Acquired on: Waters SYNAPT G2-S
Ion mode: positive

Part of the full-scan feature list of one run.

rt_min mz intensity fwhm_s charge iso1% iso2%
9.37 517.369 9.5e2 25 - - -
9.37 195.123 6.3e2 33 - - -
9.37 423.272 5.0e2 40 - - -
9.37 413.228 5.0e2 17 - - -
9.37 104.071 4.9e2 133 - - -
9.37 260.818 3.7e2 40 - - -
9.43 501.373 1.2e3 15 - - -
9.43 220.111 8.1e2 85 - - -
9.43 242.847 7.2e2 64 - - -
9.43 623.472 5.7e2 20 - - -
9.43 453.281 5.4e2 20 - - -
9.43 293.172 4.4e2 177 - - -
9.51 261.109 1.7e3 282 - - -
9.51 461.280 1.0e3 40 - - -
9.51 339.249 9.7e2 45 - - -
9.51 114.066 9.6e2 113 - - -
9.51 691.492 8.5e2 20 - - -
9.51 445.167 8.2e2 24 - - -
9.51 258.821 6.8e2 77 - - -
9.51 289.126 6.7e2 85 - - -
9.51 226.159 6.3e2 205 - - -
9.51 143.959 6.1e2 186 - - -
9.51 622.468 5.7e2 28 - - -
9.51 664.515 5.3e2 24 - - -
9.51 141.066 3.6e2 28 - - -
9.51 153.067 3.4e2 113 - - -
9.51 243.884 3.4e2 137 - - -
9.51 244.844 2.9e2 37 - - -
9.51 271.114 2.2e2 42 - - -
9.57 443.333 2.4e3 28 - - -
9.57 371.254 2.2e3 20 - - -
9.57 373.233 1.5e3 17 - - -
9.57 199.180 1.5e3 204 - - -
9.57 467.297 1.4e3 24 - - -
9.57 663.463 1.4e3 12 - - -
9.57 383.274 1.2e3 32 - - -
9.57 457.347 1.2e3 32 - - -
9.57 236.167 1.0e3 88 - - -
9.57 216.837 9.6e2 81 - - -
9.57 224.029 8.0e2 113 - - -
9.57 319.260 7.9e2 28 - - -
9.57 413.286 6.5e2 40 - - -
9.57 415.280 4.9e2 33 - - -
9.57 221.116 4.2e2 28 - - -
9.57 164.929 4.2e2 106 - - -
9.57 284.812 4.1e2 52 - - -
9.57 338.339 3.7e2 45 - - -
9.57 719.541 3.1e2 33 - - -
9.57 190.134 2.5e2 42 - - -
9.63 200.863 2.0e3 88 - - -
9.63 353.208 1.5e3 15 - - -
9.63 185.115 9.4e2 113 - - -
9.63 138.055 9.3e2 73 - - -
9.63 271.186 7.7e2 33 - - -
9.63 350.253 7.6e2 24 - - -
9.63 591.383 7.2e2 17 - - -
9.63 207.110 6.7e2 258 - - -
9.63 391.280 5.0e2 28 - - -
9.63 232.810 4.4e2 85 - - -
9.63 307.186 4.1e2 105 - - -
9.71 609.358 1.6e3 20 - - -
9.71 793.560 1.6e3 15 - - -
9.71 360.243 1.5e3 189 - - -
9.71 481.314 1.3e3 17 - - -
9.71 376.319 1.2e3 15 - - -
9.71 252.876 8.5e2 105 - - -
9.71 302.078 5.8e2 138 - - -
9.71 305.156 5.7e2 141 - - -
9.71 280.098 4.8e2 37 - - -
9.71 399.248 4.4e2 28 - - -
9.71 533.218 3.9e2 69 - - -
9.71 251.126 3.8e2 45 - - -
9.71 261.146 3.7e2 28 - - -
9.71 621.270 3.3e2 77 - - -
9.71 362.763 3.2e2 24 - - -
9.71 202.861 3.2e2 56 - - -
9.71 284.330 3.1e2 65 - - -
9.77 270.279 2.1e3 21 - - -
9.77 343.131 2.0e3 40 1 19 -
9.77 166.084 1.0e3 78 - - -
9.77 282.278 9.5e2 32 - - -
9.77 148.112 6.8e2 73 - - -
9.77 250.177 6.4e2 90 - - -
9.77 141.984 6.4e2 40 - - -
9.77 359.203 4.5e2 72 - - -
9.77 185.889 4.0e2 113 - - -
9.77 398.240 3.9e2 157 - - -
9.77 294.939 3.9e2 45 - - -
9.77 137.071 3.7e2 109 - - -
9.77 128.954 3.5e2 97 - - -
9.85 171.149 2.2e3 273 - - -
9.85 187.126 1.3e3 197 - - -
9.85 353.264 5.0e2 35 - - -
9.85 447.099 4.2e2 20 - - -
9.85 338.108 3.5e2 69 - - -
9.85 376.217 3.2e2 84 - - -
9.85 354.890 2.8e2 28 - - -
9.85 255.057 2.6e2 28 - - -
9.91 327.099 2.1e3 24 - - -
9.91 273.094 1.8e3 257 - - -
9.91 332.330 1.1e3 126 - - -
9.91 379.113 8.6e2 15 - - -
9.91 320.863 8.3e2 68 - - -
9.91 437.294 6.8e2 24 - - -
9.91 245.136 5.3e2 180 - - -
9.91 577.245 3.8e2 44 - - -
9.91 495.326 3.1e2 33 - - -
9.91 221.163 2.6e2 101 - - -
9.99 509.342 1.1e3 20 - - -
9.99 268.850 9.2e2 72 - - -
9.99 637.390 8.9e2 24 - - -
9.99 176.118 6.0e2 241 - - -
9.99 336.837 5.7e2 88 - - -
9.99 352.808 4.8e2 48 - - -
9.99 333.151 4.7e2 218 - - -
9.99 132.079 4.5e2 48 - - -
9.99 177.114 4.2e2 105 - - -
9.99 329.098 3.7e2 17 - - -
9.99 478.836 3.6e2 81 - - -
9.99 217.081 3.4e2 44 - - -
9.99 136.048 3.4e2 57 - - -
9.99 178.159 2.8e2 33 - - -
9.99 265.141 2.7e2 52 - - -
10.04 359.105 7.2e2 28 - - -
10.04 565.385 7.1e2 12 - - -
10.04 284.823 4.8e2 118 - - -
10.04 190.098 4.8e2 81 - - -
10.04 495.310 4.6e2 61 - - -
10.04 179.118 4.5e2 230 - - -
10.04 313.161 4.3e2 185 - - -
10.04 139.086 4.2e2 65 - - -
10.04 691.485 3.9e2 23 - - -
10.04 308.207 3.8e2 65 - - -
10.04 388.849 3.2e2 40 - - -
10.10 301.075 2.3e3 225 - - -
10.10 466.317 2.2e3 20 - - -
10.10 174.128 1.4e3 250 - - -
10.10 258.279 7.6e2 101 - - -
10.10 145.103 4.3e2 33 - - -
10.10 126.066 3.5e2 85 - - -
10.10 175.098 3.4e2 177 - - -
10.10 190.108 2.8e2 37 - - -
10.10 411.307 2.5e2 28 - - -
10.10 178.096 2.5e2 43 - - -
10.18 339.286 1.3e3 16 - - -
10.18 233.078 9.3e2 245 - - -
10.18 405.172 8.9e2 193 - - -
10.18 231.120 7.2e2 253 - - -
10.18 157.084 5.4e2 133 - - -
10.18 229.105 5.4e2 96 - - -
10.18 382.315 5.0e2 154 - - -
10.18 240.003 3.7e2 25 - - -
10.18 656.797 3.4e2 48 - - -
10.24 441.318 1.5e3 25 - - -
10.24 243.120 1.3e3 245 - - -
10.24 385.231 1.1e3 20 - - -
10.24 471.363 6.4e2 20 - - -
10.24 318.124 4.5e2 200 - - -
10.24 347.127 4.1e2 25 - - -
10.24 443.183 3.9e2 33 - - -
10.24 792.760 3.8e2 28 - - -
10.24 164.106 2.5e2 28 - - -
10.32 495.336 2.3e3 13 - - -
10.32 383.312 2.0e3 25 - - -
10.32 261.130 1.2e3 169 - - -
10.32 110.071 7.4e2 129 - - -
10.32 313.235 5.8e2 104 - - -
10.32 139.124 4.6e2 113 - - -
10.32 428.825 4.0e2 80 - - -
10.32 734.799 3.9e2 28 - - -
10.32 124.076 3.7e2 96 - - -
10.32 642.818 3.4e2 32 - - -
10.32 191.118 3.0e2 21 - - -
10.32 136.076 3.0e2 20 - - -
10.32 349.180 3.0e2 89 - - -
10.32 472.808 2.7e2 41 - - -
10.38 130.065 7.1e2 61 - - -
10.38 259.115 6.1e2 241 - - -
10.38 262.180 4.1e2 88 - - -
10.38 269.136 3.8e2 133 - - -
10.38 556.856 3.3e2 48 - - -
10.38 846.698 3.1e2 40 - - -
10.46 285.130 5.4e2 169 - - -
10.46 427.208 4.7e2 43 - - -
10.46 150.091 4.7e2 152 - - -
10.46 640.817 4.4e2 164 - - -
10.46 259.118 3.8e2 25 - - -
10.46 181.095 3.5e2 185 - - -
10.46 404.823 3.5e2 65 - - -
10.46 204.124 3.1e2 119 - - -
10.46 401.141 3.1e2 84 - - -
10.46 389.251 3.0e2 36 - - -
10.46 120.081 3.0e2 53 - - -
10.46 454.831 2.7e2 33 - - -
10.46 165.048 2.6e2 32 - - -
10.51 524.860 1.6e3 28 - - -
10.51 135.003 8.5e2 116 - - -
10.51 189.115 5.5e2 98 - - -
10.51 708.807 4.0e2 121 - - -
10.51 172.112 3.6e2 88 - - -
